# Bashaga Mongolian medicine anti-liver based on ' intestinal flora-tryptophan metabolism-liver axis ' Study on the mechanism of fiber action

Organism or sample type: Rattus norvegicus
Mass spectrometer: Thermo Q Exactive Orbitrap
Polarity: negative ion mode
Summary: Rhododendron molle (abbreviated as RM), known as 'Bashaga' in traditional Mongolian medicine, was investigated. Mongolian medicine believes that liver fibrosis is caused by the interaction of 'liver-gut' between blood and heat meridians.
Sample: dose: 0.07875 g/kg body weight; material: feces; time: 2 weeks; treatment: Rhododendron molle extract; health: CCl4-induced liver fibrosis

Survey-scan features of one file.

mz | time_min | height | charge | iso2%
433.2957 | 5.52 | 1.5e5 | - | -
527.1486 | 5.52 | 1.4e5 | - | -
517.1581 | 5.52 | 1.4e5 | - | -
379.2490 | 5.52 | 1.1e5 | - | -
586.2996 | 5.52 | 1.1e5 | - | -
519.1552 | 5.52 | 1.0e5 | - | -
518.3201 | 5.52 | 8.7e4 | - | -
309.2072 | 5.52 | 6.3e4 | - | -
536.2214 | 5.52 | 6.0e4 | - | -
544.1770 | 5.55 | 2.5e5 | - | -
496.3359 | 5.55 | 2.3e5 | - | -
226.8007 | 5.55 | 2.0e5 | - | -
129.9746 | 5.55 | 1.8e5 | - | -
495.2963 | 5.55 | 1.5e5 | - | -
153.8989 | 5.55 | 1.1e5 | - | -
126.8798 | 5.55 | 1.0e5 | - | -
136.8710 | 5.55 | 7.6e4 | - | -
136.9086 | 5.55 | 6.8e4 | - | -
480.3049 | 5.55 | 6.7e4 | - | -
356.0472 | 5.55 | 5.8e4 | - | -
419.2433 | 5.59 | 2.3e5 | - | -
455.2805 | 5.59 | 1.6e5 | - | -
551.2447 | 5.59 | 1.5e5 | - | -
535.3642 | 5.59 | 1.4e5 | - | -
585.3090 | 5.59 | 1.3e5 | - | -
597.3259 | 5.62 | 5.6e5 | - | -
160.0240 | 5.62 | 5.4e5 | - | -
821.5316 | 5.62 | 4.9e5 | - | -
491.3381 | 5.62 | 4.5e5 | 1 | -
521.3115 | 5.62 | 3.9e5 | - | -
509.3115 | 5.62 | 3.9e5 | - | -
421.1902 | 5.62 | 3.9e5 | - | -
459.3110 | 5.62 | 3.7e5 | 1 | -
865.6177 | 5.62 | 3.6e5 | 1 | -
448.3152 | 5.62 | 3.6e5 | - | -
547.2065 | 5.62 | 3.3e5 | - | -
525.2884 | 5.62 | 3.2e5 | - | -
555.2988 | 5.62 | 3.0e5 | - | -
580.1970 | 5.62 | 3.0e5 | - | -
841.6179 | 5.62 | 3.0e5 | - | -
535.2201 | 5.62 | 3.0e5 | - | -
655.4423 | 5.62 | 2.7e5 | - | -
393.2282 | 5.62 | 2.6e5 | - | -
541.2833 | 5.62 | 2.5e5 | - | -
485.3273 | 5.62 | 1.6e5 | - | -
891.4957 | 5.62 | 1.4e5 | - | -
439.2703 | 5.62 | 1.4e5 | - | -
216.0126 | 5.62 | 1.1e5 | - | -
924.5012 | 5.62 | 1.1e5 | - | -
601.3049 | 5.62 | 9.2e4 | - | -
498.3185 | 5.66 | 5.3e5 | 1 | -
479.3375 | 5.66 | 5.2e5 | 1 | -
517.3162 | 5.66 | 4.9e5 | - | -
265.1480 | 5.66 | 4.8e5 | - | -
505.2648 | 5.66 | 4.6e5 | 1 | -
112.9842 | 5.66 | 4.5e5 | - | -
513.2881 | 5.66 | 4.3e5 | - | -
873.5455 | 5.66 | 4.1e5 | 1 | -
545.2785 | 5.66 | 3.9e5 | - | -
531.2961 | 5.66 | 3.8e5 | - | -
719.4126 | 5.66 | 3.8e5 | 1 | -
553.2841 | 5.66 | 3.8e5 | - | -
491.2107 | 5.66 | 3.7e5 | - | -
371.1498 | 5.66 | 3.7e5 | - | -
513.3425 | 5.66 | 3.6e5 | - | -
469.2960 | 5.66 | 3.4e5 | - | -
511.3273 | 5.66 | 3.3e5 | - | -
509.3480 | 5.66 | 3.3e5 | 1 | -
529.2835 | 5.66 | 3.3e5 | - | -
545.2096 | 5.66 | 3.2e5 | - | -
843.6338 | 5.66 | 3.2e5 | - | -
337.2051 | 5.66 | 3.1e5 | - | -
103.3338 | 5.66 | 3.0e5 | - | -
539.2674 | 5.66 | 2.8e5 | - | -
410.2314 | 5.66 | 2.8e5 | - | -
397.2251 | 5.66 | 1.6e5 | - | -
557.3689 | 5.66 | 1.6e5 | - | -
443.2799 | 5.66 | 1.5e5 | - | -
523.3637 | 5.66 | 1.5e5 | - | -
511.3090 | 5.66 | 1.4e5 | - | -
549.2060 | 5.66 | 1.3e5 | - | -
483.3327 | 5.66 | 1.3e5 | - | -
311.1688 | 5.66 | 1.3e5 | - | -
465.2863 | 5.66 | 1.2e5 | - | -
109.3228 | 5.66 | 1.2e5 | - | -
465.3056 | 5.66 | 1.1e5 | - | -
311.1497 | 5.66 | 9.7e4 | - | -
549.1033 | 5.69 | 5.8e5 | - | -
135.9698 | 5.69 | 4.9e5 | - | -
535.2730 | 5.69 | 4.6e5 | - | -
554.2044 | 5.69 | 4.4e5 | 1 | -
527.1866 | 5.69 | 4.1e5 | 1 | 35
375.1845 | 5.69 | 3.6e5 | - | -
851.5513 | 5.69 | 3.3e5 | 1 | -
511.2724 | 5.69 | 3.3e5 | - | -
578.2182 | 5.69 | 3.3e5 | - | -
381.2309 | 5.69 | 2.6e5 | - | -
383.2420 | 5.69 | 2.5e5 | - | -
309.1742 | 5.69 | 2.5e5 | - | -
103.3320 | 5.69 | 2.4e5 | - | -
951.4875 | 5.69 | 2.3e5 | 1 | -
585.4003 | 5.69 | 2.3e5 | - | -
935.5163 | 5.69 | 2.3e5 | - | -
589.2302 | 5.69 | 2.2e5 | - | -
543.2988 | 5.69 | 1.8e5 | - | -
353.2001 | 5.69 | 1.7e5 | - | -
429.2589 | 5.69 | 1.2e5 | - | -
449.2913 | 5.73 | 4.5e5 | - | -
505.3532 | 5.73 | 4.3e5 | 1 | -
449.2431 | 5.73 | 3.0e5 | - | -
403.2850 | 5.73 | 2.0e5 | - | -
471.2759 | 5.73 | 1.7e5 | - | -
321.1706 | 5.73 | 1.5e5 | - | -
177.0911 | 5.73 | 1.3e5 | - | -
504.3414 | 5.73 | 1.2e5 | - | -
327.2174 | 5.76 | 3.7e5 | - | -
459.1789 | 5.76 | 2.2e5 | - | -
197.8890 | 5.76 | 2.1e5 | - | -
449.3101 | 5.76 | 2.0e5 | - | -
527.1485 | 5.76 | 8.6e4 | - | -
593.1296 | 5.80 | 5.5e5 | 1 | -
633.3022 | 5.80 | 4.0e5 | - | -
554.3227 | 5.80 | 3.4e5 | - | -
622.2663 | 5.80 | 3.1e5 | - | -
695.2737 | 5.80 | 2.5e5 | - | -
649.2686 | 5.80 | 2.5e5 | - | -
679.3021 | 5.80 | 1.8e5 | - | -
355.2488 | 5.80 | 1.1e5 | - | -
467.3018 | 5.80 | 9.1e4 | - | -
587.3260 | 5.80 | 7.4e4 | - | -
387.2752 | 5.80 | 4.4e4 | - | -
567.3653 | 5.83 | 5.4e5 | - | -
591.3184 | 5.83 | 3.8e5 | - | -
403.2487 | 5.83 | 3.3e5 | - | -
696.2943 | 5.83 | 2.1e5 | - | -
549.2520 | 5.83 | 2.0e5 | - | -
731.4946 | 5.83 | 1.9e5 | - | -
558.3642 | 5.83 | 1.4e5 | - | -
262.7687 | 5.83 | 1.2e5 | - | -
451.3066 | 5.83 | 1.1e5 | - | -
241.1440 | 5.83 | 5.4e4 | - | -
280.1242 | 5.87 | 5.2e5 | 2 | -
287.2226 | 5.87 | 4.6e5 | - | -
863.6019 | 5.87 | 3.5e5 | 1 | -
407.2107 | 5.87 | 3.0e5 | - | -
495.3688 | 5.87 | 1.5e5 | - | -
309.2072 | 5.87 | 1.1e5 | - | -
487.1739 | 5.87 | 1.1e5 | - | -
623.3305 | 5.87 | 9.8e4 | - | -
193.0861 | 5.87 | 9.4e4 | - | -
200.8495 | 5.87 | 7.9e4 | - | -
365.1968 | 5.87 | 6.2e4 | - | -
474.2944 | 5.87 | 4.0e4 | - | -
191.8543 | 5.90 | 3.4e5 | - | -
204.9563 | 5.90 | 2.0e5 | - | -
171.0190 | 5.90 | 1.2e5 | - | -
178.9769 | 5.90 | 1.1e5 | - | -
484.2763 | 5.90 | 9.3e4 | - | -
507.3682 | 5.90 | 8.0e4 | - | -
397.2594 | 5.90 | 6.1e4 | - | -
551.3590 | 5.90 | 5.3e4 | - | -
481.2991 | 5.90 | 4.2e4 | - | -
567.2944 | 5.94 | 4.6e5 | - | -
307.1913 | 5.94 | 4.4e5 | - | -
519.2780 | 5.94 | 3.0e5 | - | -
365.2331 | 5.94 | 2.0e5 | - | -
584.2837 | 5.94 | 1.9e5 | - | -
494.3965 | 5.94 | 1.5e5 | - | -
409.2862 | 5.94 | 1.5e5 | - | -
891.5923 | 5.94 | 1.2e5 | - | -
511.3863 | 5.94 | 1.1e5 | - | -
629.2632 | 5.94 | 1.1e5 | - | -
446.2989 | 5.94 | 7.4e4 | - | -
166.8321 | 5.94 | 7.3e4 | - | -
521.2589 | 5.94 | 5.9e4 | - | -
221.1541 | 5.97 | 5.3e5 | - | -
463.3429 | 5.97 | 4.7e5 | 1 | -
447.2282 | 5.97 | 3.6e5 | - | -
489.3585 | 5.97 | 3.6e5 | - | -
552.1080 | 5.97 | 3.3e5 | - | -
550.1110 | 5.97 | 2.9e5 | - | -
542.1605 | 5.97 | 2.5e5 | - | -
525.2437 | 5.97 | 1.9e5 | - | -
477.3581 | 5.97 | 1.9e5 | - | -
569.1799 | 5.97 | 1.9e5 | - | -
279.1599 | 5.97 | 1.8e5 | - | -
552.1886 | 5.97 | 1.7e5 | - | -
578.1818 | 5.97 | 1.6e5 | - | -
512.3703 | 5.97 | 1.6e5 | - | -
603.1869 | 5.97 | 1.6e5 | - | -
861.5868 | 5.97 | 1.6e5 | - | -
361.1632 | 5.97 | 1.6e5 | - | -
335.2226 | 5.97 | 1.5e5 | - | -
527.3035 | 5.97 | 1.5e5 | - | -
536.2202 | 5.97 | 1.4e5 | - | -
875.6035 | 5.97 | 1.4e5 | - | -
543.1943 | 5.97 | 1.2e5 | - | -
515.1421 | 5.97 | 1.0e5 | - | -
571.3301 | 5.97 | 1.0e5 | - | -
379.2488 | 5.97 | 9.9e4 | - | -
